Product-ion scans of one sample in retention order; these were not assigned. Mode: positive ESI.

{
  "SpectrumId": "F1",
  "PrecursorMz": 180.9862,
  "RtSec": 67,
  "mz_values": [101.003, 102.003, 102.999, 123.990, 141.958, 144.987, 153.997, 160.011, 162.972, 180.983],
  "intensity_values": [100, 16, 14, 19, 13, 32, 11, 8, 23, 12]
}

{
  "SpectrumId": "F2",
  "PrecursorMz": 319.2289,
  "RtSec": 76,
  "mz_values": [134.977, 146.011, 147.948, 162.972, 180.982, 218.986, 240.989, 242.981, 258.999, 262.980],
  "intensity_values": [8, 8, 7, 100, 34, 6, 25, 7, 9, 6]
}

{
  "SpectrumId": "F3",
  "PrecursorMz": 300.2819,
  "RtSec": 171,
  "mz_values": [140.142, 155.068, 189.008, 210.046, 220.103, 223.092, 257.241, 261.051, 271.118, 300.278],
  "intensity_values": [17, 9, 9, 10, 17, 12, 9, 9, 9, 100]
}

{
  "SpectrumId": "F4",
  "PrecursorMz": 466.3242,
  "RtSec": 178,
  "mz_values": [158.080, 227.141, 337.250, 389.186, 412.282, 413.284, 417.187, 430.294, 448.306, 463.227],
  "intensity_values": [15, 16, 21, 14, 100, 43, 14, 54, 20, 19]
}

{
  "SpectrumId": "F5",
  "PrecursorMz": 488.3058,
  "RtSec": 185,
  "mz_values": [177.097, 217.097, 263.094, 296.148, 307.681, 412.280, 442.250, 470.286, 485.187, 488.299],
  "intensity_values": [4, 4, 4, 4, 3, 5, 4, 16, 4, 100]
}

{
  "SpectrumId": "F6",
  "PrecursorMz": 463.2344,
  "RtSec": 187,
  "mz_values": [158.080, 185.129, 302.178, 337.254, 412.284, 413.293, 430.293, 448.305, 461.215, 463.229],
  "intensity_values": [13, 14, 12, 14, 100, 12, 68, 17, 17, 17]
}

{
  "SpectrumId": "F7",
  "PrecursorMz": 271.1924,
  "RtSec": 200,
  "mz_values": [90.055, 107.084, 107.101, 136.083, 139.072, 191.944, 201.137, 219.087, 242.939, 245.154],
  "intensity_values": [75, 79, 73, 77, 89, 73, 78, 100, 88, 84]
}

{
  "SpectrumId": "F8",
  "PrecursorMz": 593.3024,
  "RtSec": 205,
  "mz_values": [353.084, 389.172, 425.173, 505.230, 507.230, 537.219, 547.247, 548.245, 575.279, 576.272],
  "intensity_values": [32, 32, 31, 41, 57, 33, 100, 68, 44, 32]
}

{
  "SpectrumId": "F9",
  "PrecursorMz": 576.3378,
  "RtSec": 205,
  "mz_values": [104.106, 129.069, 184.073, 185.078, 256.097, 540.308, 541.306, 542.322, 556.298, 574.315],
  "intensity_values": [9, 11, 100, 10, 8, 9, 10, 25, 9, 15]
}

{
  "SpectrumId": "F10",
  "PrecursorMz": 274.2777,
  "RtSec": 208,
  "mz_values": [131.087, 137.071, 194.120, 207.037, 213.166, 217.047, 230.143, 231.172, 243.093, 274.274],
  "intensity_values": [8, 8, 9, 8, 11, 8, 11, 15, 9, 100]
}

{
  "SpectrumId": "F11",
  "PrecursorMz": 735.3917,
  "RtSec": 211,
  "mz_values": [185.036, 209.115, 363.089, 385.217, 490.700, 512.807, 535.206, 567.283, 605.242, 606.249],
  "intensity_values": [40, 81, 55, 47, 44, 42, 42, 55, 100, 99]
}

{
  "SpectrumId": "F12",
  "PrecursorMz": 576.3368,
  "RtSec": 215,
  "mz_values": [104.106, 181.031, 184.072, 448.199, 540.310, 541.320, 542.318, 544.327, 558.319, 574.320],
  "intensity_values": [39, 13, 100, 21, 12, 14, 43, 12, 44, 53]
}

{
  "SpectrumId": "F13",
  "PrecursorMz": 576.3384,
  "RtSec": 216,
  "mz_values": [124.998, 184.071, 256.093, 448.208, 542.324, 543.327, 558.321, 559.321, 574.310, 576.333],
  "intensity_values": [12, 100, 13, 11, 18, 12, 24, 17, 12, 33]
}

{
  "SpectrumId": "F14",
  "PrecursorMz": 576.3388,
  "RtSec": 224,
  "mz_values": [184.073, 367.171, 399.162, 540.311, 542.325, 543.325, 558.318, 559.325, 560.328, 574.320],
  "intensity_values": [100, 14, 13, 12, 29, 17, 37, 14, 16, 17]
}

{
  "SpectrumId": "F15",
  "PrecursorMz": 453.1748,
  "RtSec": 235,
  "mz_values": [157.037, 184.068, 186.999, 334.866, 355.051, 364.378, 373.188, 375.217, 384.461, 393.884],
  "intensity_values": [74, 77, 90, 77, 87, 87, 100, 71, 71, 71]
}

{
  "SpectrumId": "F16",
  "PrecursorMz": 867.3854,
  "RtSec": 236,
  "mz_values": [184.075, 243.155, 437.198, 438.192, 439.183, 453.167, 454.171, 455.170, 690.134, 807.398],
  "intensity_values": [7, 8, 14, 11, 7, 100, 24, 20, 7, 7]
}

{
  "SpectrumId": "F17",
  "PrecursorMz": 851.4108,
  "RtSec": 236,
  "mz_values": [235.094, 425.165, 437.192, 438.197, 439.197, 478.952, 530.939, 582.825, 623.716, 717.419],
  "intensity_values": [4, 4, 100, 44, 12, 4, 5, 4, 4, 5]
}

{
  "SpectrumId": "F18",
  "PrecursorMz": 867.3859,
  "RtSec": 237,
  "mz_values": [328.165, 437.196, 453.167, 453.250, 454.173, 455.168, 533.120, 562.210, 636.687, 826.311],
  "intensity_values": [5, 10, 100, 6, 30, 9, 5, 5, 6, 5]
}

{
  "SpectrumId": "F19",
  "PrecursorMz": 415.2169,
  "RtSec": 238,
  "mz_values": [105.069, 119.085, 120.086, 129.055, 135.080, 281.134, 336.196, 357.662, 388.667, 415.212],
  "intensity_values": [6, 100, 8, 11, 8, 11, 7, 7, 7, 15]
}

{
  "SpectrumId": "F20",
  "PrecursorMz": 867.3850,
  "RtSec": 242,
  "mz_values": [184.073, 453.167, 454.170, 455.167],
  "intensity_values": [2, 100, 21, 14]
}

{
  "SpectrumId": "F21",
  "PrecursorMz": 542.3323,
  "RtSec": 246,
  "mz_values": [124.999, 126.012, 161.131, 184.073, 185.077, 227.140, 377.274, 510.000, 510.498, 519.010],
  "intensity_values": [6, 4, 4, 100, 11, 4, 6, 4, 4, 4]
}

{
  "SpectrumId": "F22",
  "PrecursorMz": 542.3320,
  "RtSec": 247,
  "mz_values": [124.997, 184.073, 185.075, 276.152, 416.241, 503.123, 521.093, 524.313, 540.306, 542.324],
  "intensity_values": [8, 100, 13, 7, 5, 5, 5, 7, 11, 66]
}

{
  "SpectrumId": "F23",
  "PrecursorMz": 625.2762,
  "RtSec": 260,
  "mz_values": [146.972, 207.066, 281.132, 341.050, 399.251, 400.248, 468.485, 516.297, 527.126, 574.909],
  "intensity_values": [12, 15, 12, 13, 100, 27, 12, 13, 13, 14]
}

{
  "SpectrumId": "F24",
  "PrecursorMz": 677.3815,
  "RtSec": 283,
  "mz_values": [328.757, 447.463, 473.033, 486.731, 492.726, 515.321, 573.807, 591.670, 593.734, 674.521],
  "intensity_values": [53, 51, 48, 52, 46, 100, 50, 49, 61, 51]
}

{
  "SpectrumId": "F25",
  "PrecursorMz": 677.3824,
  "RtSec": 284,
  "mz_values": [184.069, 205.080, 255.186, 365.104, 488.903, 515.316, 542.364, 589.218, 661.128, 677.372],
  "intensity_values": [7, 5, 6, 6, 6, 12, 6, 6, 5, 100]
}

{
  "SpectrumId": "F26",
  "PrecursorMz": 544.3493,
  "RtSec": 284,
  "mz_values": [146.984, 148.123, 184.072, 291.127, 346.940, 347.167, 392.825, 423.672, 498.496, 526.333],
  "intensity_values": [7, 6, 100, 7, 7, 7, 6, 6, 6, 11]
}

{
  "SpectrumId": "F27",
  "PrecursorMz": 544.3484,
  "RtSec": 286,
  "mz_values": [184.072, 185.075, 210.043, 216.982, 223.043, 287.971, 331.211, 400.021, 426.121, 449.148],
  "intensity_values": [100, 6, 3, 3, 3, 3, 3, 3, 3, 3]
}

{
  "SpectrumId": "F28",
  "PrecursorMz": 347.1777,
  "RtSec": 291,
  "mz_values": [110.008, 138.026, 156.035, 173.022, 203.020, 228.058, 266.150, 289.137, 293.056, 295.191],
  "intensity_values": [28, 25, 100, 26, 37, 37, 48, 27, 47, 31]
}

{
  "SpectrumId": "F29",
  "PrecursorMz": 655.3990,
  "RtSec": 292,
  "mz_values": [145.051, 163.060, 239.235, 313.274, 314.274, 331.283, 332.285, 380.979, 433.201, 475.332],
  "intensity_values": [9, 10, 24, 95, 30, 100, 62, 9, 8, 8]
}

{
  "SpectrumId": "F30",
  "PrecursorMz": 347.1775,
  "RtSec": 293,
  "mz_values": [147.029, 158.998, 228.053, 237.057, 275.154, 289.151, 293.054, 311.055, 345.207, 347.173],
  "intensity_values": [12, 6, 4, 5, 4, 5, 6, 5, 6, 100]
}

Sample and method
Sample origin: Cyanobacteria
Mass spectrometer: maXis
Preparation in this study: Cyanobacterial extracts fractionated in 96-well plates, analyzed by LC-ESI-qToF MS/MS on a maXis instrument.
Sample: method: LC-ESI-qToF MS/MS, maXis
Study: Cyanobacteria
